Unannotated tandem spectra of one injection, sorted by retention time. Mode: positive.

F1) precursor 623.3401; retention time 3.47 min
[70.0261,17];[116.0399,7];[156.1128,7];[167.0574,8];[169.1091,5];
[183.1268,12];[197.1064,5];[211.1244,6];[212.0830,31];[213.0857,5];
[215.1198,4];[217.1145,5];[229.1367,100];[230.1401,18];[244.1131,5];
[245.1105,6];[281.1352,23];[282.1382,4];[289.9305,4];[309.1322,22];
[326.1955,6];[331.9431,6];[350.1605,4];[351.9517,5];[393.9634,14];
[395.1838,6];[413.9710,9];[415.9659,8];[440.2444,5];[455.9832,12];
[475.9903,13];[477.9850,24];[540.0043,67];[541.0054,7];[558.0164,20];
[606.3095,5]

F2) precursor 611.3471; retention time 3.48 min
[70.0261,10];[86.0606,8];[116.0394,20];[120.0507,7];[169.1091,9];
[174.0425,11];[183.1262,10];[197.1078,18];[201.1015,13];[211.1240,9];
[212.0821,9];[215.1196,7];[217.1135,5];[227.0862,6];[229.1362,21];
[230.0957,7];[244.1128,7];[245.0964,100];[246.0991,13];[259.1394,31];
[287.1358,22];[296.1837,18];[326.1966,8];[342.1720,14];[344.1729,5];
[355.1508,5];[395.2578,10];[427.2648,5];[455.2623,12];[472.2869,6];
[492.3145,5];[499.2896,5];[583.3232,18];[584.3256,7];[608.2947,9];
[609.3014,5]

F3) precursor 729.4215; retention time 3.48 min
[70.0261,7];[116.0396,5];[120.0504,7];[126.0254,3];[130.0572,5];
[180.0539,4];[183.1267,13];[195.0919,4];[211.1240,16];[215.1202,5];
[217.1136,10];[229.1366,31];[230.0964,4];[230.1388,4];[244.1115,7];
[245.1087,14];[257.1344,4];[263.1237,5];[279.1554,8];[293.0900,3];
[293.1480,4];[326.1963,13];[342.1705,6];[360.1814,11];[361.1413,4];
[361.1865,3];[376.2143,20];[377.2176,5];[379.1523,10];[380.2003,4];
[406.1859,3];[407.1482,4];[408.1946,3];[473.2712,100];[474.2748,31];
[475.2752,6]

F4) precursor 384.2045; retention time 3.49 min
[70.0261,100];[71.0306,6];[84.0448,5];[85.0292,7];[86.0610,7];
[110.0387,4];[114.0606,3];[116.0397,7];[120.0503,13];[126.0611,15];
[127.0572,8];[139.0228,6];[142.0594,5];[152.0543,3];[154.0602,4];
[155.0575,8];[169.1102,7];[170.0528,4];[180.0908,5];[183.1279,4];
[186.0673,5];[197.0782,6];[203.0984,4];[207.0923,28];[211.0296,3];
[215.1200,47];[216.1227,8];[217.1172,3];[229.1372,8];[239.1231,4];
[245.1189,5];[266.1499,10];[267.1165,13];[267.1532,5];[285.1225,6];
[302.1482,5]

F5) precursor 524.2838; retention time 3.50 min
[70.0261,23];[86.0607,11];[116.0400,15];[120.0505,8];[130.0360,27];
[155.0344,26];[169.0516,74];[169.1096,9];[170.0559,9];[181.0745,52];
[182.0752,11];[183.1264,9];[197.0485,12];[215.1188,100];[216.1226,14];
[225.1200,56];[226.1248,21];[227.1349,10];[229.1351,17];[250.1387,7];
[255.0988,7];[255.1145,7];[266.1135,35];[267.1173,9];[282.1457,87];
[283.1487,19];[294.1109,10];[310.1428,98];[311.1455,25];[349.2136,7];
[395.2219,56];[396.2243,16];[410.1616,11];[411.1960,40];[412.1988,12];
[524.2841,10]

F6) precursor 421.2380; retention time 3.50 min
[70.0265,10];[110.0398,3];[116.0393,4];[120.0507,4];[130.0362,2];
[151.0965,91];[152.0994,10];[167.0937,3];[169.1088,3];[179.0947,28];
[180.0982,4];[207.0924,100];[208.0958,14];[215.1194,30];[216.1218,4];
[229.1360,5]

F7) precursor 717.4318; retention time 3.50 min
[70.0262,7];[116.0397,10];[164.0208,5];[166.0363,34];[183.1268,29];
[211.1240,29];[212.1270,5];[215.1181,5];[229.1366,100];[230.1393,12];
[244.1123,22];[245.1105,7];[249.1175,9];[251.1343,14];[261.1186,9];
[277.1153,12];[279.1305,60];[280.1360,9];[326.1960,15];[345.1457,12];
[346.1774,10];[358.1445,5];[360.1825,6];[363.1565,17];[374.1737,9];
[376.1902,21];[377.1938,6];[391.1548,8];[439.2854,16];[461.2809,8];
[487.2626,11];[489.2783,22];[490.2796,7];[699.4164,5];[715.4119,7];
[717.4305,16]

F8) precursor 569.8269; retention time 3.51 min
[70.0261,42];[86.0602,35];[116.0394,30];[120.0496,26];[136.0475,14];
[169.1102,17];[171.1257,31];[183.1265,47];[185.1421,36];[195.0923,12];
[197.1058,18];[199.0867,20];[199.1223,12];[211.1243,44];[213.1399,40];
[215.1185,23];[217.1140,24];[227.0859,35];[227.1569,24];[229.1365,92];
[230.0947,19];[230.1391,18];[244.1127,33];[245.0967,100];[255.0963,31];
[263.1227,39];[283.0948,18];[326.1939,14];[342.1713,36];[358.1900,34];
[360.1820,94];[361.1857,21];[427.2633,15];[455.2601,34];[472.2878,15];
[473.2722,13]

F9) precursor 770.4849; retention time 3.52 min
[120.0504,2];[171.1251,4];[195.0913,2];[197.1072,3];[199.1233,8];
[217.1143,4];[245.1119,6];[279.1565,4];[296.1840,2];[342.1713,4];
[360.1828,4];[376.2149,13];[377.2183,3];[395.2576,2];[473.2718,100];
[474.2750,31];[475.2775,5];[572.3432,6];[573.3465,2];[770.4847,4]

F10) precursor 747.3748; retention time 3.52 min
[70.0264,9];[86.0605,7];[116.0395,7];[136.0475,4];[183.1269,5];
[211.1245,7];[229.1363,5];[233.1106,100];[234.1138,15];[261.1080,44];
[262.1106,8];[279.1217,10];[326.1960,3];[344.1858,2];[346.2030,2];
[372.1834,9];[373.1867,3];[376.1778,27];[377.1808,7];[392.2221,3];
[420.2178,5];[441.2435,3];[469.2396,15];[470.2434,5];[473.2718,3];
[474.2743,3];[489.2671,2];[604.3130,4];[605.3157,2];[630.3615,2];
[632.3076,3]

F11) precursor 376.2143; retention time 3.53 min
[70.0268,4];[86.0609,3];[91.0191,8];[106.0328,28];[107.0347,2];
[116.0390,6];[118.0343,18];[119.0375,2];[120.0265,2];[120.0498,4];
[132.0518,4];[134.0420,2];[145.0736,3];[146.0326,3];[174.1042,100];
[175.1077,14];[180.0894,7];[217.1142,30];[218.1168,5];[231.0975,2];
[231.1308,23];[232.1333,4];[247.1377,2];[259.1276,6];[263.1236,48];
[264.1273,6];[376.2140,3]

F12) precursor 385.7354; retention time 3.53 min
[70.0263,24];[72.0424,13];[86.0606,20];[98.0262,6];[120.0503,96];
[121.0538,9];[126.0254,14];[132.0731,24];[167.0937,13];[169.1094,22];
[171.1253,67];[172.1288,7];[184.1160,14];[195.0912,21];[197.1074,31];
[198.1118,6];[199.1232,100];[200.1261,11];[212.1196,5];[217.1144,26];
[245.1124,14];[253.1744,4];[279.1559,14];[280.1879,12];[294.1678,13];
[296.1832,23];[297.1862,5];[298.1992,35];[299.2025,7];[314.1736,9];
[324.1795,12];[342.1705,21];[343.1732,5];[365.2458,5];[367.2616,6];
[376.2145,8]

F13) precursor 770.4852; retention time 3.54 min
[120.0503,3];[126.0255,2];[169.1095,2];[171.1253,5];[195.0914,3];
[197.1072,4];[199.1232,9];[217.1144,4];[245.1117,7];[279.1563,5];
[296.1837,2];[298.1996,2];[342.1711,4];[360.1828,5];[376.2149,16];
[377.2181,4];[395.2579,2];[473.2718,100];[474.2749,32];[475.2775,5];
[572.3431,5];[573.3463,2];[770.4839,4]

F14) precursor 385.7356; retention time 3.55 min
[70.0263,26];[72.0424,14];[86.0606,20];[98.0263,7];[120.0504,99];
[121.0539,10];[126.0252,15];[132.0730,26];[167.0934,14];[169.1094,22];
[171.1254,69];[172.1287,8];[184.1159,14];[195.0914,23];[197.1072,32];
[198.1120,6];[199.1231,100];[200.1259,13];[212.1192,6];[217.1139,27];
[245.1118,14];[253.1747,5];[279.1552,13];[280.1876,12];[294.1673,14];
[296.1834,23];[297.1860,5];[298.1993,35];[299.2024,6];[314.1743,9];
[324.1800,11];[342.1705,22];[343.1734,4];[365.2466,5];[367.2616,5];
[376.2150,9]

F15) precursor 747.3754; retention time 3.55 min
[70.0261,27];[86.0603,11];[116.0397,17];[155.0559,7];[169.1097,67];
[170.1123,8];[183.1267,22];[197.1070,19];[211.1238,28];[215.1195,18];
[217.1141,14];[229.1363,94];[230.0951,10];[230.1385,13];[233.1103,100];
[234.1131,14];[244.1115,17];[245.1099,13];[261.1082,48];[262.1112,8];
[263.1223,13];[279.1259,20];[310.2013,12];[326.1954,22];[338.1242,32];
[360.1823,18];[372.1845,10];[376.1782,30];[392.2223,14];[409.2004,30];
[420.2162,17];[437.1976,38];[438.1988,9];[469.2398,15];[473.2726,10];
[474.2766,8]

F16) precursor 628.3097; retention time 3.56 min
[70.0259,13];[86.0609,4];[110.0391,5];[116.0396,16];[155.0560,3];
[169.0526,3];[183.1265,70];[184.1303,10];[187.0856,7];[208.0152,7];
[211.1236,59];[212.1282,8];[215.1185,3];[217.1134,4];[229.1361,40];
[230.1390,5];[231.1047,8];[244.1124,7];[245.1089,3];[263.1234,7];
[274.1145,5];[275.0992,100];[276.1022,17];[277.1128,3];[302.1118,3];
[303.0959,53];[304.0987,11];[305.1074,3];[326.1963,18];[327.1977,4];
[360.1841,5];[374.1780,6];[400.1541,24];[401.1578,7];[402.1717,4];
[415.2118,3]

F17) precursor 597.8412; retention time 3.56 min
[70.0262,13];[86.0607,8];[116.0393,35];[120.0507,7];[142.0952,13];
[183.1266,62];[197.1066,7];[199.0865,11];[211.1244,77];[212.1274,7];
[215.1195,6];[227.0853,18];[229.1007,7];[229.1360,32];[230.0957,8];
[244.1117,14];[245.1102,12];[247.1018,100];[248.1055,9];[255.0972,22];
[263.1232,27];[275.0988,90];[276.1025,8];[283.0933,28];[326.1955,50];
[342.1711,17];[344.1709,24];[360.1822,64];[361.1858,11];[372.1579,29];
[376.2143,6];[380.1523,13];[455.2606,14];[473.2716,18];[583.3224,22];
[584.3253,9]

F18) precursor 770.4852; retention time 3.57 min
[120.0502,3];[126.0250,2];[169.1092,2];[171.1253,5];[195.0912,3];
[197.1071,4];[199.1229,9];[217.1142,5];[245.1114,7];[279.1559,5];
[296.1837,2];[298.1990,2];[342.1709,4];[360.1827,5];[376.2148,16];
[377.2180,4];[395.2572,2];[473.2715,100];[474.2746,30];[475.2775,5];
[572.3429,5];[770.4841,3]

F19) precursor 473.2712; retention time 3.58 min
[70.0262,11];[91.0194,7];[116.0393,4];[118.0345,33];[119.0384,3];
[120.0504,3];[132.0520,4];[145.0744,8];[146.0333,3];[169.1084,3];
[174.1041,95];[175.0631,6];[175.1072,14];[203.1333,3];[215.0995,55];
[215.1174,57];[216.1024,10];[216.1207,10];[229.1355,4];[231.1307,100];
[232.1339,22];[243.0955,11];[244.1004,2];[259.1276,47];[260.1320,12];
[261.1078,5];[296.0899,3];[360.1817,44];[361.1855,12];[473.2698,6]

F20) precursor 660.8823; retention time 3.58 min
[70.0261,12];[86.0605,7];[116.0395,8];[120.0502,6];[169.1091,17];
[183.1270,5];[197.1078,27];[199.0866,28];[211.1237,5];[217.1137,6];
[227.0843,49];[228.0875,6];[229.0998,18];[229.1368,18];[230.0962,9];
[244.1119,7];[245.1002,14];[247.1119,9];[295.1760,7];[296.1844,38];
[297.1853,5];[326.1602,6];[326.1946,5];[342.1706,18];[344.1713,100];
[345.1743,19];[367.2611,6];[395.2578,17];[427.2645,7];[454.2211,5];
[455.2601,18];[472.2875,8];[492.3131,8];[555.3281,7];[583.3234,33];
[584.3250,11]

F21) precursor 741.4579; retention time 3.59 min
[120.0501,3];[126.0254,3];[142.0954,16];[195.0914,3];[217.1140,6];
[229.1362,4];[241.1733,6];[244.1117,2];[245.1113,9];[269.1703,6];
[279.1562,6];[342.1714,4];[360.1832,5];[376.2145,16];[377.2172,4];
[473.2714,100];[474.2746,33];[475.2772,5]

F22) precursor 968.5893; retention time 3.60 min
[197.1075,4];[199.0870,2];[296.1844,5];[298.1634,10];[360.1832,2];
[369.2411,4];[376.2151,6];[395.2580,3];[397.2374,24];[398.2401,5];
[468.3138,5];[473.2721,100];[474.2752,27];[475.2778,5];[478.2978,4];
[496.3097,26];[497.3131,7];[572.3436,6];[573.3463,2];[593.3657,3];
[968.5881,21]

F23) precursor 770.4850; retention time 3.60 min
[120.0506,3];[169.1091,2];[171.1252,4];[195.0915,3];[197.1076,3];
[199.1233,8];[217.1136,4];[229.1367,3];[245.1112,7];[279.1562,4];
[296.1841,2];[342.1706,4];[360.1825,5];[376.2149,14];[377.2180,3];
[473.2718,100];[474.2748,31];[475.2775,5];[572.3444,5];[770.4836,3]

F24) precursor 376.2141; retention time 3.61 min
[91.0193,7];[105.0367,2];[106.0327,30];[118.0339,20];[119.0374,2];
[120.0509,2];[132.0522,3];[145.0737,4];[160.0872,2];[174.1040,100];
[175.1072,13];[217.1139,27];[218.1173,5];[231.1306,24];[232.1333,3];
[259.1281,6];[263.1231,44];[264.1282,7];[376.2127,3]

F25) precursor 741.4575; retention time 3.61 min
[70.0261,3];[120.0507,4];[126.0251,3];[142.0951,16];[147.0501,2];
[160.0871,3];[167.0937,2];[169.1091,3];[183.1271,2];[195.0918,3];
[211.1239,2];[217.1140,7];[229.1363,8];[241.1738,6];[244.1121,21];
[245.1113,11];[263.1234,2];[269.1707,6];[273.1812,10];[279.1565,6];
[301.1780,16];[302.1801,2];[342.1712,4];[360.1822,7];[376.2143,18];
[377.2178,4];[398.2362,5];[440.2451,3];[473.2712,100];[474.2736,32];
[475.2772,5];[497.3071,5]

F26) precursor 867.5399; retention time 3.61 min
[169.1092,5];[197.1072,13];[245.1103,3];[279.1563,2];[296.1837,25];
[297.1867,4];[342.1712,2];[360.1826,3];[367.2613,5];[376.2147,9];
[393.2422,3];[395.2573,10];[396.2611,2];[473.2715,100];[474.2749,28];
[475.2775,5];[492.3145,5];[572.3431,5];[867.5385,19]

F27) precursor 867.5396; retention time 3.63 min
[169.1092,5];[197.1074,13];[229.1363,2];[245.1112,3];[255.0967,3];
[279.1562,2];[296.1838,24];[297.1869,4];[342.1717,2];[360.1821,3];
[367.2616,5];[376.2148,8];[393.2416,3];[395.2577,10];[396.2611,3];
[473.2717,100];[474.2749,27];[475.2774,5];[492.3146,5];[572.3437,5];
[867.5392,18]

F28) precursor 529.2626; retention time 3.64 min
[70.0262,2];[130.0362,9];[227.0994,90];[228.1026,15];[229.1363,12];
[255.0965,100];[256.0999,20];[257.1039,2];[283.0932,26];[284.0966,6]

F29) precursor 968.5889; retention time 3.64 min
[116.0397,4];[183.1269,5];[197.1065,4];[211.1243,8];[215.1190,4];
[227.0974,5];[229.1362,21];[230.0955,5];[244.1121,9];[245.0958,9];
[255.0961,19];[283.0935,17];[284.1006,4];[296.1848,6];[298.1625,11];
[326.1964,13];[344.1718,7];[360.1821,10];[376.2146,5];[380.1526,8];
[383.2189,4];[395.2590,5];[397.2372,22];[398.2353,4];[441.2432,4];
[468.3138,5];[473.2715,100];[474.2741,24];[475.2767,6];[478.2995,4];
[496.3095,25];[497.3101,7];[551.2458,6];[572.3409,5];[583.3241,4];
[968.5886,20]

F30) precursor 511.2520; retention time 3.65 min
[70.0261,4];[130.0360,14];[227.0993,100];[228.1026,18];[229.1358,8];
[255.0965,80];[256.0997,17];[268.0565,3];[283.0935,17];[284.0975,4];
[335.1389,2]

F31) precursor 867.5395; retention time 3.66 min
[169.1092,5];[197.1073,14];[229.1364,4];[244.1118,2];[245.1105,4];
[255.0965,4];[279.1557,2];[283.0932,2];[296.1837,22];[297.1867,3];
[326.1963,2];[342.1715,3];[360.1829,4];[367.2615,5];[376.2152,8];
[393.2436,2];[395.2580,9];[396.2606,2];[473.2716,100];[474.2750,27];
[475.2782,4];[492.3141,4];[572.3436,6];[867.5380,20]

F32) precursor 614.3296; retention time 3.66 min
[70.0261,4];[116.0394,11];[166.0367,4];[176.0216,3];[183.1265,43];
[184.1298,5];[194.0343,9];[205.0522,2];[211.1240,34];[212.1277,5];
[229.1357,10];[231.1054,7];[259.1029,23];[260.1053,4];[261.1190,100];
[262.1219,17];[263.1231,2];[287.0998,4];[289.1156,40];[290.1186,7];
[326.1959,13];[327.1996,3];[348.1786,3];[386.1738,7];[387.1797,3];
[461.2686,5];[481.2014,3];[498.2268,6];[594.2892,3];[611.3162,15];
[612.3175,8]

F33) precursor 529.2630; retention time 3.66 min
[70.0260,4];[130.0361,9];[227.0992,94];[228.1031,15];[229.1361,15];
[230.1404,2];[255.0966,100];[256.0997,21];[283.0935,27];[284.0968,6]

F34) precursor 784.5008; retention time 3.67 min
[70.0259,2];[120.0499,3];[183.1262,3];[185.1424,4];[195.0922,3];
[197.1075,3];[211.1246,3];[213.1399,8];[217.1144,5];[229.1362,8];
[244.1122,3];[245.1109,7];[263.1237,3];[279.1558,5];[310.1997,2];
[326.1962,3];[342.1706,5];[344.1704,3];[360.1820,9];[361.1847,2];
[376.2149,14];[377.2173,3];[473.2711,100];[474.2743,33];[475.2767,5];
[572.3406,6];[573.3442,3];[586.3583,3];[784.4992,5]

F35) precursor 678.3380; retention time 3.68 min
[70.0264,4];[116.0396,10];[183.1267,52];[184.1298,6];[211.1243,45];
[212.1275,6];[229.1363,10];[240.0347,4];[244.1122,2];[258.0464,19];
[259.0499,3];[325.1295,100];[326.1325,21];[326.1958,19];[327.1341,3];
[327.1990,5];[353.1259,46];[354.1291,11];[450.1826,8];[451.1862,2];
[563.2708,4];[564.2741,2]

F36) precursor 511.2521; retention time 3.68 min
[70.0264,14];[86.0606,8];[105.0004,9];[110.0396,5];[116.0397,20];
[120.0504,8];[130.0357,14];[147.0484,6];[183.1266,4];[211.1219,4];
[213.1051,6];[215.1177,5];[227.0992,100];[228.1020,15];[229.1365,20];
[245.1107,5];[250.0436,10];[252.0606,9];[252.1324,57];[253.1367,18];
[255.0961,85];[256.0997,17];[267.0717,35];[268.0574,66];[268.0910,10];
[269.0585,9];[281.1355,4];[283.0932,13];[284.0973,4];[317.1273,4];
[335.1394,40];[336.1464,7];[365.2242,15];[411.2307,9];[508.2882,11];
[509.2906,10]

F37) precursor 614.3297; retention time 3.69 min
[70.0266,14];[86.0619,6];[116.0397,22];[120.0504,7];[169.1096,5];
[183.1263,45];[194.0350,7];[211.1240,40];[212.1266,5];[215.1173,14];
[217.1108,5];[229.1370,33];[230.0966,8];[230.1381,6];[231.1077,9];
[244.1105,14];[245.1040,8];[259.1030,43];[260.1057,6];[261.1195,100];
[262.1226,16];[263.1248,6];[287.0980,11];[289.1148,33];[290.1181,5];
[326.1952,16];[327.2004,5];[342.1720,6];[348.1786,7];[360.1820,8];
[384.1565,5];[461.2676,8];[473.2691,6];[594.2932,5];[611.3115,23];
[612.3167,12]

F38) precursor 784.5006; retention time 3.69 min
[70.0262,3];[120.0504,4];[126.0251,2];[169.1092,3];[183.1265,2];
[195.0919,3];[197.1074,3];[211.1246,3];[213.1393,3];[217.1145,5];
[229.1365,7];[244.1132,3];[245.1103,7];[263.1237,3];[279.1558,4];
[314.1729,8];[326.1973,2];[342.1705,8];[344.1714,3];[360.1821,9];
[376.2147,13];[377.2180,3];[407.2215,3];[473.2714,100];[474.2745,29];
[475.2766,5];[572.3428,4];[583.3204,2]

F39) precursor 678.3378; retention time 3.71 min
[70.0262,4];[116.0395,9];[183.1264,51];[184.1296,6];[211.1242,44];
[212.1276,6];[229.1363,9];[240.0345,5];[258.0464,21];[259.0498,3];
[325.1298,100];[326.1330,21];[326.1960,17];[327.1364,2];[327.1982,4];
[353.1259,46];[354.1287,11];[450.1827,8];[451.1855,3];[473.2708,4];
[563.2699,4]

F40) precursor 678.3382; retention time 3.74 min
[70.0264,6];[116.0394,12];[120.0505,2];[183.1265,53];[184.1299,6];
[211.1241,50];[212.1274,6];[217.1151,2];[229.1357,15];[230.1389,2];
[240.0341,4];[244.1126,4];[245.1089,4];[258.0466,21];[259.0480,3];
[271.1297,4];[325.1294,100];[326.1329,21];[326.1958,19];[327.1349,2];
[327.2000,4];[342.1712,2];[353.1257,44];[354.1292,11];[360.1830,3];
[376.2140,3];[450.1829,8];[451.1870,2];[473.2720,17];[563.2702,4]

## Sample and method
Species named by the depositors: Skin microbe isolates
MS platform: impact HD
Sample: extract: SPE HLB, 100% MeOH elution; material: culture extract of skin isolate; medium: TSB; setting: human skin isolate
Study: Human Skin Microbiome Isolates
Tags: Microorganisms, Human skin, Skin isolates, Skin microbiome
